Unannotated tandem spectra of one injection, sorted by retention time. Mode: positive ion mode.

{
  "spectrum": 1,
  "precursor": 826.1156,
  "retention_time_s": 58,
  "ms2": [[146.059, 2.3], [188.070, 25.6], [189.075, 3.6], [203.053, 3.5], [205.097, 12.0], [206.100, 2.6], [622.029, 100.0], [623.035, 15.5]]
}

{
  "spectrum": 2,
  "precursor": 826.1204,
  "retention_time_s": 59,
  "ms2": [[188.070, 25.2], [189.073, 5.0], [203.051, 2.1], [205.097, 11.2], [622.028, 100.0], [623.034, 17.1], [644.007, 2.8]]
}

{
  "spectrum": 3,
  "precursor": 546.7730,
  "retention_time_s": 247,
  "ms2": [[129.101, 15.0], [146.059, 21.9], [159.090, 21.9], [183.149, 18.6], [188.070, 100.0], [189.080, 13.9], [205.095, 27.0], [211.142, 10.7], [217.081, 7.8], [529.264, 11.7]]
}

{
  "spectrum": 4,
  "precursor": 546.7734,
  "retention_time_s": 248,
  "ms2": [[141.102, 25.3], [169.095, 100.0], [183.149, 32.8], [188.070, 70.9], [211.143, 55.6], [265.155, 26.8], [268.164, 56.5], [282.181, 62.5], [353.256, 23.2], [433.246, 55.7]]
}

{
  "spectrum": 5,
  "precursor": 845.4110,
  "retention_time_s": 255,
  "ms2": [[183.148, 93.8], [184.152, 18.0], [188.069, 20.3], [205.097, 15.9], [211.143, 46.7], [268.163, 13.7], [318.182, 14.5], [415.233, 60.3], [416.238, 18.7], [845.413, 100.0]]
}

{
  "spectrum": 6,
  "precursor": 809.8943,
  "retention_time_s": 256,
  "ms2": [[70.067, 14.1], [183.149, 100.0], [184.152, 10.6], [205.096, 11.6], [211.142, 50.0], [318.178, 14.7], [415.233, 52.2], [416.237, 14.5], [707.847, 12.7], [809.893, 88.7]]
}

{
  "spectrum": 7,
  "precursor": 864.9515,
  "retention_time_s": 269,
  "ms2": [[70.065, 8.8], [230.113, 100.0], [231.118, 14.4], [337.225, 15.0], [365.219, 18.3], [594.323, 25.4], [609.342, 11.8], [629.324, 10.4], [728.394, 15.4], [838.437, 11.8]]
}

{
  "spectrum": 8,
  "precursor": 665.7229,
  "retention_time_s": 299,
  "ms2": [[136.074, 8.7], [169.134, 5.5], [249.164, 12.2], [258.101, 4.0], [292.129, 4.3], [540.009, 4.5], [622.028, 100.0], [623.030, 20.8]]
}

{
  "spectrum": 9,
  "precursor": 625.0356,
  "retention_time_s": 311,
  "ms2": [[455.986, 2.1], [475.992, 2.3], [477.989, 3.9], [540.006, 10.2], [558.016, 3.0], [622.029, 100.0], [623.032, 17.5]]
}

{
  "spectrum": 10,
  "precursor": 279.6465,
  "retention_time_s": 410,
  "ms2": [[104.106, 43.3], [112.991, 25.5], [118.922, 19.1], [125.000, 25.7], [149.009, 24.1], [154.942, 27.6], [172.951, 30.8], [180.957, 32.9], [184.073, 100.0], [198.968, 23.3]]
}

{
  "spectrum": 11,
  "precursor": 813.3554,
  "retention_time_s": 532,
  "ms2": [[151.000, 13.5], [184.072, 100.0], [257.029, 7.3], [437.291, 9.2], [459.273, 12.7], [477.282, 13.4], [519.294, 8.1], [579.316, 18.2], [580.317, 4.6], [813.351, 15.1]]
}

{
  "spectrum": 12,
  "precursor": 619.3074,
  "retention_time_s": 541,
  "ms2": [[331.953, 8.4], [351.959, 7.8], [393.970, 16.8], [413.975, 12.9], [415.971, 12.4], [455.986, 16.3], [475.993, 18.3], [477.989, 37.1], [540.006, 100.0], [558.016, 33.2]]
}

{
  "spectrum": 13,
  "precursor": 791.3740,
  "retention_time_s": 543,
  "ms2": [[184.072, 100.0], [185.077, 7.8], [213.038, 5.6], [267.013, 7.3], [341.307, 11.9], [427.308, 6.9], [437.290, 13.9], [469.316, 9.2], [515.322, 12.8], [557.332, 6.4]]
}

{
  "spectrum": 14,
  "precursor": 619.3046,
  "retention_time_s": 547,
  "ms2": [[351.959, 6.4], [393.972, 15.9], [413.977, 14.0], [415.972, 13.8], [455.986, 15.2], [475.992, 16.5], [477.988, 35.8], [540.006, 100.0], [541.012, 8.6], [558.017, 35.4]]
}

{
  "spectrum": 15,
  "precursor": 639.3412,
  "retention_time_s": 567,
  "ms2": [[137.130, 5.2], [215.016, 6.3], [257.027, 100.0], [267.271, 9.8], [383.316, 97.2], [384.317, 23.8], [405.293, 13.7], [639.334, 63.9]]
}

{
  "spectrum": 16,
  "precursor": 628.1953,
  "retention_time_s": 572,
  "ms2": [[223.062, 64.5], [224.064, 15.6], [225.042, 26.8], [285.009, 34.1], [299.060, 61.3], [355.069, 100.0], [356.071, 34.0], [357.068, 16.6], [359.028, 22.3], [371.100, 26.9]]
}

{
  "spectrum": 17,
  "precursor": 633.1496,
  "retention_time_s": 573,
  "ms2": [[223.063, 9.5], [225.056, 8.0], [287.005, 7.7], [299.060, 7.0], [301.060, 8.5], [355.066, 12.5], [356.069, 9.6], [357.067, 11.7], [383.315, 8.1], [633.150, 100.0]]
}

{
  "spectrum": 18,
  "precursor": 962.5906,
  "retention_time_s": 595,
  "ms2": [[681.351, 4.7], [682.365, 2.7], [683.360, 5.3], [824.669, 2.7], [903.738, 3.2], [904.747, 3.0], [905.749, 3.4], [962.589, 100.0]]
}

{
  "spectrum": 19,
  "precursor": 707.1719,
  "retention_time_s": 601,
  "ms2": [[223.062, 5.5], [224.063, 4.2], [225.061, 3.8], [299.060, 4.0], [355.068, 7.6], [356.067, 7.6], [357.070, 11.2], [361.026, 3.7], [373.103, 5.3], [707.169, 100.0]]
}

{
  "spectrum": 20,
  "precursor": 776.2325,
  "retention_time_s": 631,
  "ms2": [[184.072, 24.3], [223.063, 44.3], [285.007, 19.6], [297.083, 15.5], [299.061, 41.0], [355.069, 100.0], [356.069, 35.0], [357.067, 22.5], [359.029, 50.1], [371.100, 32.5]]
}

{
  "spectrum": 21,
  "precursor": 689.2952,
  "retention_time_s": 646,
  "ms2": [[155.142, 2.3], [195.087, 4.9], [327.254, 6.5], [349.235, 5.1], [355.285, 13.6], [356.286, 3.1], [377.270, 8.5], [521.381, 100.0], [522.385, 28.8], [523.389, 6.0]]
}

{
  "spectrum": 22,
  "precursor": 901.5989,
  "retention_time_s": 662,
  "ms2": [[601.516, 8.5], [901.600, 100.0]]
}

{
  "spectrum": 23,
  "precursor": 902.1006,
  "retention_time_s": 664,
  "ms2": [[200.123, 5.9], [326.059, 3.6], [575.506, 4.2], [591.373, 6.9], [601.519, 9.1], [602.524, 4.1], [902.101, 100.0]]
}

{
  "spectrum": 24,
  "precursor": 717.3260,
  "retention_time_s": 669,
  "ms2": [[155.145, 4.7], [195.087, 5.1], [355.285, 21.0], [356.285, 7.1], [377.266, 12.4], [383.315, 8.7], [405.298, 6.4], [549.413, 100.0], [550.419, 34.3], [551.416, 5.8]]
}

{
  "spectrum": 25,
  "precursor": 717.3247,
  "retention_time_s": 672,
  "ms2": [[195.090, 7.8], [355.283, 14.1], [377.268, 8.2], [383.311, 9.7], [549.413, 100.0], [550.416, 44.0], [551.418, 7.2], [575.500, 4.2]]
}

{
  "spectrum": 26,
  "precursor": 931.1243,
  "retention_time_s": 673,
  "ms2": [[87.046, 3.3], [533.327, 3.2], [534.320, 3.3], [601.510, 4.5], [602.520, 3.6], [707.455, 3.8], [877.729, 10.2], [907.619, 3.2], [928.651, 5.1], [931.120, 100.0]]
}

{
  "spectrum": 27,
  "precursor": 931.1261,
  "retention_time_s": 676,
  "ms2": [[337.170, 6.6], [601.522, 12.5], [877.726, 22.9], [878.734, 11.6], [928.640, 5.5], [931.122, 100.0]]
}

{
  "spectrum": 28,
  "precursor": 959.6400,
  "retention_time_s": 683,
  "ms2": [[823.527, 4.0], [877.725, 3.7], [903.747, 22.6], [904.747, 15.3], [905.745, 4.1], [957.141, 3.9], [957.660, 3.4], [959.644, 100.0]]
}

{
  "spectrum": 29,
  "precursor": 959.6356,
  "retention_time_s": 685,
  "ms2": [[80.948, 4.2], [881.570, 3.9], [903.739, 24.8], [904.750, 12.0], [905.750, 4.4], [959.638, 100.0]]
}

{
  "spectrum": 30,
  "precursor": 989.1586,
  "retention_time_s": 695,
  "ms2": [[533.335, 3.9], [649.415, 3.7], [765.500, 3.9], [903.740, 5.8], [986.672, 3.8], [987.185, 6.0], [989.165, 100.0]]
}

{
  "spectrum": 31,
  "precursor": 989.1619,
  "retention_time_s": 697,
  "ms2": [[903.747, 5.6], [904.727, 4.0], [986.690, 3.9], [989.165, 100.0]]
}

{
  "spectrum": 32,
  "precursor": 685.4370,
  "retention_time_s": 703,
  "ms2": [[683.448, 3.8], [685.437, 100.0]]
}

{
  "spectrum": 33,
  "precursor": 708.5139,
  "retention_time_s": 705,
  "ms2": [[439.199, 7.3], [495.268, 61.2], [496.270, 24.9], [551.329, 69.2], [552.333, 36.9], [607.392, 100.0], [608.393, 43.7], [609.399, 6.5], [663.452, 75.9], [664.461, 36.1]]
}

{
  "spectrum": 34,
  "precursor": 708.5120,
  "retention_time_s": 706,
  "ms2": [[439.205, 11.6], [495.267, 69.9], [496.271, 23.4], [551.329, 84.1], [552.332, 34.2], [607.391, 100.0], [608.396, 43.6], [663.454, 81.5], [664.457, 37.6], [665.461, 8.7]]
}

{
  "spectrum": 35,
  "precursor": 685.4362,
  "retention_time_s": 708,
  "ms2": [[685.437, 100.0]]
}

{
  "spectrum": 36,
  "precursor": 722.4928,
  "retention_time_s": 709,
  "ms2": [[495.267, 6.8], [496.268, 2.9], [551.328, 14.0], [552.333, 5.9], [607.390, 8.9], [608.397, 4.2], [663.459, 6.9], [664.451, 3.1], [685.436, 100.0], [686.441, 26.3]]
}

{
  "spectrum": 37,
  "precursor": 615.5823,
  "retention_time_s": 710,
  "ms2": [[615.491, 4.1], [615.582, 100.0]]
}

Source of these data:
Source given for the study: food metagenome
Acquired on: maXis
Extract: ethanol-water (9:1)
Setting: liquid
Method: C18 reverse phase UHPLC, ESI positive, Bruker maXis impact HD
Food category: food_source_complex
Material: Fruit_or_vegetable_smoothie_mixtures_NFS
Data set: GFOP - Food - Beverage - Data set 1
